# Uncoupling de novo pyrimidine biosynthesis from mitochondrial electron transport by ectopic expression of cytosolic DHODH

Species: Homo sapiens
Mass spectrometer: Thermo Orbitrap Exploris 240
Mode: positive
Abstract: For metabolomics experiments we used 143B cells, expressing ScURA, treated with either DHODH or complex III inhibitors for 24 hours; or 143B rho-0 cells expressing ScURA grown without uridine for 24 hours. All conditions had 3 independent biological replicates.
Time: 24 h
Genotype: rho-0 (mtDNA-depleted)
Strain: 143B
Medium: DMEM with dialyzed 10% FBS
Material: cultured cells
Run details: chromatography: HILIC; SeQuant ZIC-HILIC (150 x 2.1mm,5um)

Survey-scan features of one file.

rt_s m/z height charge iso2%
25 171.149 5.8e5 - -
31 128.954 4.5e5 - -
34 166.107 5.5e4 - -
37 111.092 4.6e5 - -
37 101.071 3.6e5 - -
37 87.092 1.5e5 - -
37 103.087 1.2e5 - -
37 168.069 9.0e4 - -
37 104.107 6.2e4 - -
45 98.071 1.4e5 - -
46 405.200 5.6e4 - -
50 85.076 2.7e5 - -
50 98.071 2.0e5 - -
50 103.087 1.5e5 - -
53 354.036 6.3e4 - -
58 98.071 1.6e5 - -
61 85.076 6.0e5 - -
61 103.087 2.8e5 - -
62 261.121 1.9e5 - -
62 216.066 1.0e5 - -
64 520.355 3.5e5 - -
64 766.558 1.6e5 - -
65 492.324 6.8e5 - -
65 550.447 5.6e5 1 -
65 568.457 4.3e5 - -
65 884.544 3.4e5 1 -
65 642.494 3.3e5 1 -
65 385.274 2.8e5 - -
65 876.560 2.5e5 - -
65 762.528 2.4e5 1 -
65 532.355 2.3e5 - -
65 578.478 2.2e5 - -
65 834.528 2.1e5 - -
65 339.289 1.8e5 - -
65 223.118 1.4e5 - -
66 478.178 1.1e6 1 -
66 84.621 7.8e5 - -
66 812.543 5.7e5 1 -
66 838.559 5.6e5 1 -
66 554.176 4.8e5 1 -
